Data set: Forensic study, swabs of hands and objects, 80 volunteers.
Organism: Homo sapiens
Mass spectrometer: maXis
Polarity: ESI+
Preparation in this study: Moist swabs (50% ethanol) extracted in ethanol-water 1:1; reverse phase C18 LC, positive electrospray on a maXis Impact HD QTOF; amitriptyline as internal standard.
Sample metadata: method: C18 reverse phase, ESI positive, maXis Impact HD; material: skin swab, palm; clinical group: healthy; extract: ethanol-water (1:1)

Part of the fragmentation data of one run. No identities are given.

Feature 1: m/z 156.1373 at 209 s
85.065 <36> 86.069 <24> 98.976 <100> 106.037 <44> 111.095 <54> 126.067 <86> 127.035 <68> 137.093 <66> 139.080 <56>

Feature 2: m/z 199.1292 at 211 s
83.046 <13> 85.979 <9> 95.008 <7> 124.044 <7> 133.974 <6> 137.056 <9> 137.073 <9> 139.075 <8> 155.104 <6> 156.136 <13> 157.138 <10> 158.156 <7> 159.058 <7> 163.074 <6> 165.091 <8> 168.080 <7> 182.927 <6> 183.146 <30> 184.147 <7> 185.097 <9> 186.061 <8> 199.128 <100>

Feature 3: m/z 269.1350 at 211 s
95.087 <25> 96.088 <23> 116.104 <40> 117.073 <25> 145.103 <30> 161.160 <24> 176.124 <26> 182.070 <29> 184.130 <30> 185.130 <25> 207.973 <25> 215.158 <23> 221.077 <26> 222.160 <34> 223.100 <27> 225.157 <29> 233.157 <35> 248.106 <25> 248.156 <27> 263.870 <24> 267.126 <27> 269.133 <100>

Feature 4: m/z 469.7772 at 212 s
89.060 <63> 90.067 <13> 102.068 <37> 103.040 <16> 124.084 <15> 131.077 <14> 133.085 <100> 134.090 <25> 135.116 <14> 155.100 <37> 177.110 <64> 177.147 <14> 199.123 <59> 210.114 <22> 221.138 <51> 232.115 <17> 243.144 <22> 353.212 <21> 435.221 <16> 461.270 <24> 463.783 <17> 467.233 <14>

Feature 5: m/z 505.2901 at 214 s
89.060 <73> 124.080 <43> 133.086 <100> 144.076 <75> 166.086 <63> 167.082 <31> 177.109 <85> 179.124 <28> 190.124 <30> 199.124 <35> 205.114 <28> 208.127 <30> 210.118 <37> 211.119 <38> 221.147 <46> 241.092 <29> 265.156 <33> 351.134 <31> 390.199 <29> 449.166 <31> 479.244 <35> 503.247 <41>

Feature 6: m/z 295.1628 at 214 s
102.090 <39> 109.061 <25> 123.115 <65> 124.119 <26> 125.133 <25> 126.027 <26> 137.094 <26> 143.098 <30> 143.122 <27> 158.054 <26> 187.074 <26> 195.095 <28> 202.106 <34> 204.064 <25> 223.819 <26> 240.935 <24> 250.159 <26> 256.253 <26> 276.148 <28> 277.154 <51> 293.141 <25> 295.161 <100>

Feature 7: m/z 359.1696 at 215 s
81.074 <52> 95.068 <48> 124.083 <79> 133.088 <52> 158.097 <54> 161.100 <79> 167.071 <79> 175.110 <44> 176.159 <44> 185.098 <43> 204.053 <50> 206.154 <43> 225.115 <45> 238.210 <54> 239.212 <57> 249.100 <45> 256.223 <100> 287.137 <43> 312.084 <77> 324.219 <59> 325.163 <46> 357.138 <79>

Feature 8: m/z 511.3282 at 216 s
87.048 <40> 89.061 <69> 103.039 <90> 129.057 <42> 133.086 <100> 134.089 <41> 177.108 <64> 195.087 <40> 210.094 <40> 210.116 <45> 228.125 <40> 250.136 <41> 251.868 <42> 262.058 <40> 298.160 <42> 311.176 <42> 331.213 <40> 502.818 <67> 508.761 <42> 509.265 <55> 509.302 <83> 509.667 <45>

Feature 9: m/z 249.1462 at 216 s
84.080 <29> 99.049 <37> 102.089 <30> 115.043 <30> 117.092 <37> 123.116 <34> 124.124 <36> 126.995 <40> 152.039 <30> 153.051 <41> 156.081 <30> 185.076 <36> 191.099 <32> 209.225 <49> 212.142 <37> 219.101 <25> 222.104 <37> 231.144 <30> 233.122 <28> 235.059 <33> 241.077 <40> 249.142 <100>

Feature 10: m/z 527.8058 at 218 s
89.057 <40> 103.076 <21> 131.073 <20> 133.085 <100> 144.076 <24> 153.095 <18> 155.101 <20> 166.086 <34> 175.088 <19> 177.052 <19> 177.111 <79> 188.110 <19> 210.116 <31> 221.135 <28> 232.135 <19> 243.152 <29> 293.191 <19> 317.729 <20> 364.217 <20> 467.147 <21> 505.270 <22> 525.324 <43>

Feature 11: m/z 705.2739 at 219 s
84.087 <16> 87.046 <17> 89.064 <15> 109.893 <16> 128.045 <17> 181.050 <100> 181.082 <17> 200.058 <14> 207.097 <15> 219.105 <20> 255.117 <14> 326.973 <14> 343.105 <42> 344.108 <19> 379.210 <17> 401.257 <14> 419.252 <16> 465.095 <14> 548.220 <15> 646.256 <14> 660.223 <16> 699.419 <15>

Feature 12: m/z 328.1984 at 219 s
86.909 <59> 114.092 <54> 123.076 <52> 129.046 <52> 137.094 <47> 141.098 <49> 143.096 <61> 145.051 <48> 177.115 <48> 189.125 <75> 198.136 <54> 202.100 <63> 209.151 <48> 231.120 <57> 231.150 <56> 243.156 <100> 249.152 <82> 256.833 <48> 275.138 <49> 275.177 <92> 282.066 <63> 283.199 <56>

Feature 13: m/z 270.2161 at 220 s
81.080 <25> 95.975 <25> 99.037 <24> 123.085 <42> 133.100 <25> 163.150 <22> 167.033 <24> 179.142 <28> 186.064 <27> 190.094 <29> 194.069 <25> 207.149 <28> 208.186 <25> 209.070 <27> 210.182 <100> 211.132 <25> 213.067 <25> 227.207 <98> 228.212 <24> 251.055 <25> 251.128 <31> 268.215 <31>

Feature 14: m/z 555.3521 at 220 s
103.040 <60> 125.102 <43> 133.085 <100> 166.084 <76> 173.070 <36> 175.087 <36> 177.113 <60> 178.115 <51> 221.136 <70> 232.129 <42> 241.082 <48> 241.114 <36> 265.157 <57> 265.193 <39> 327.167 <39> 333.181 <38> 484.802 <34> 491.557 <36> 552.285 <48> 553.321 <43> 553.558 <35> 555.351 <44>

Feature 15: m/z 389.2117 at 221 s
80.052 <16> 102.067 <17> 109.065 <15> 134.083 <14> 166.078 <16> 167.035 <16> 167.135 <15> 171.119 <14> 183.110 <15> 195.129 <14> 217.131 <14> 226.115 <14> 226.229 <22> 261.139 <14> 264.206 <15> 269.144 <15> 309.040 <15> 325.163 <15> 331.197 <15> 352.264 <15> 370.206 <15> 389.213 <100>

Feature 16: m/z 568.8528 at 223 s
89.060 <64> 133.086 <49> 155.099 <35> 177.115 <100> 199.097 <61> 211.081 <40> 211.121 <36> 221.137 <42> 228.131 <36> 288.175 <40> 305.160 <36> 318.098 <46> 327.206 <41> 398.217 <46> 408.967 <43> 425.251 <41> 441.330 <55> 522.570 <42> 535.316 <54> 566.274 <43> 567.291 <40> 567.326 <71>

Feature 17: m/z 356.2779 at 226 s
79.056 <35> 85.066 <33> 101.059 <32> 112.086 <33> 123.120 <78> 124.119 <33> 131.085 <34> 141.018 <31> 143.094 <36> 161.100 <34> 182.054 <34> 205.100 <35> 210.118 <34> 255.176 <38> 259.094 <37> 261.172 <34> 272.123 <33> 318.188 <39> 337.186 <41> 339.228 <33> 354.174 <44> 356.276 <100>

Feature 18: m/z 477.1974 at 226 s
86.060 <38> 111.046 <59> 129.056 <42> 133.088 <40> 145.048 <38> 147.068 <40> 155.103 <43> 177.113 <59> 185.083 <100> 195.101 <38> 199.119 <39> 203.092 <61> 234.177 <41> 247.159 <38> 248.122 <41> 313.125 <52> 314.129 <68> 331.137 <92> 332.206 <40> 347.061 <41> 409.708 <39> 475.164 <49>

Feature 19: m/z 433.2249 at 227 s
87.046 <57> 89.060 <64> 102.067 <41> 107.049 <73> 125.093 <50> 133.084 <100> 144.080 <64> 177.113 <61> 203.067 <40> 221.139 <38> 227.120 <47> 232.138 <50> 245.138 <54> 272.157 <41> 283.170 <38> 298.155 <56> 307.172 <96> 308.167 <38> 350.174 <41> 415.212 <42> 431.215 <43> 431.329 <43>

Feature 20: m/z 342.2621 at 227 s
107.082 <22> 143.094 <31> 163.081 <45> 163.107 <27> 165.088 <22> 166.060 <22> 167.087 <24> 173.112 <25> 181.079 <27> 193.159 <26> 195.079 <22> 239.053 <25> 254.094 <23> 262.158 <24> 263.189 <28> 291.214 <22> 298.086 <24> 307.167 <22> 308.220 <22> 309.201 <23> 340.228 <22> 342.261 <100>

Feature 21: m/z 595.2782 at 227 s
89.062 <25> 113.060 <24> 133.054 <30> 145.043 <24> 151.066 <23> 184.070 <40> 197.112 <26> 225.112 <26> 245.128 <36> 253.176 <23> 279.857 <27> 295.102 <36> 299.127 <24> 307.171 <39> 345.200 <23> 349.176 <25> 390.181 <23> 416.280 <23> 506.209 <27> 534.222 <25> 592.824 <26> 593.316 <100>

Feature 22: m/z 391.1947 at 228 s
102.093 <62> 107.088 <33> 111.072 <32> 115.045 <36> 128.045 <32> 209.027 <41> 210.106 <33> 213.113 <36> 217.101 <57> 221.148 <35> 227.128 <35> 245.135 <67> 256.820 <34> 265.102 <35> 291.010 <36> 301.134 <33> 359.204 <32> 371.193 <32> 373.188 <41> 373.268 <33> 375.192 <41> 389.245 <100>

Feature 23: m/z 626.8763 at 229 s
89.060 <52> 102.069 <60> 103.039 <55> 133.089 <89> 177.112 <53> 189.043 <50> 193.043 <49> 216.148 <52> 221.137 <100> 249.156 <49> 270.098 <48> 353.874 <52> 363.171 <53> 459.150 <48> 502.258 <52> 516.285 <55> 537.157 <52> 597.777 <55> 599.348 <51> 612.353 <49> 624.329 <58> 625.326 <49>

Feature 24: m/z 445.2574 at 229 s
89.060 <43> 111.070 <47> 124.075 <48> 131.091 <29> 133.086 <100> 144.083 <24> 155.091 <25> 173.072 <31> 177.112 <66> 185.114 <27> 188.107 <30> 196.121 <31> 204.778 <28> 208.111 <24> 221.134 <24> 243.149 <26> 285.163 <32> 361.192 <24> 375.260 <26> 425.245 <33> 426.724 <27> 443.229 <37>

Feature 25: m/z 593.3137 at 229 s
91.060 <32> 126.098 <30> 141.089 <35> 162.942 <26> 181.047 <30> 191.065 <25> 221.081 <29> 260.131 <27> 262.145 <30> 271.146 <26> 275.095 <27> 284.181 <30> 303.201 <27> 335.118 <30> 335.704 <33> 337.210 <26> 521.313 <27> 556.231 <27> 577.247 <30> 591.299 <36> 591.314 <33> 593.318 <100>

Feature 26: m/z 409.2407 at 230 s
86.071 <22> 93.072 <24> 102.099 <27> 144.063 <24> 145.048 <25> 155.092 <25> 180.107 <25> 185.125 <22> 191.123 <24> 215.128 <100> 217.111 <22> 225.081 <22> 225.802 <26> 241.139 <25> 285.186 <24> 318.147 <24> 348.179 <25> 373.231 <24> 375.183 <26> 391.178 <23> 407.200 <45> 407.281 <24>

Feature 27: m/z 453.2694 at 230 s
89.062 <60> 97.071 <27> 102.066 <61> 102.085 <28> 121.067 <29> 124.079 <30> 133.085 <100> 144.076 <35> 144.090 <26> 146.086 <29> 155.095 <28> 166.087 <51> 177.111 <88> 188.102 <36> 194.061 <26> 199.128 <57> 221.145 <33> 265.163 <33> 435.277 <39> 451.221 <30> 451.252 <77> 453.270 <39>

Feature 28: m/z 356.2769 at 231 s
97.061 <14> 123.118 <18> 139.051 <13> 154.160 <16> 159.075 <14> 169.094 <14> 183.117 <13> 203.094 <15> 203.125 <14> 221.113 <14> 254.122 <14> 254.212 <15> 257.126 <14> 270.087 <13> 275.164 <15> 300.066 <15> 319.147 <15> 327.130 <13> 330.143 <14> 341.203 <14> 353.122 <13> 356.277 <100>

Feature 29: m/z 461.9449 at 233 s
89.059 <71> 123.078 <60> 133.086 <68> 139.077 <66> 164.102 <48> 167.086 <43> 168.103 <47> 177.112 <93> 207.097 <44> 215.094 <64> 221.056 <46> 222.144 <48> 229.171 <44> 246.164 <65> 273.045 <49> 277.087 <56> 300.181 <71> 315.122 <57> 324.135 <49> 369.673 <44> 460.198 <44> 460.289 <100>

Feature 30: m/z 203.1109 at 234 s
98.106 <15> 115.009 <12> 118.019 <21> 129.057 <18> 133.021 <19> 139.037 <15> 143.998 <16> 154.071 <14> 160.964 <10> 162.008 <14> 165.081 <12> 169.087 <13> 173.070 <22> 174.088 <34> 180.019 <13> 180.077 <21> 182.086 <26> 186.955 <14> 191.054 <16> 193.096 <24> 196.982 <14> 203.112 <100>
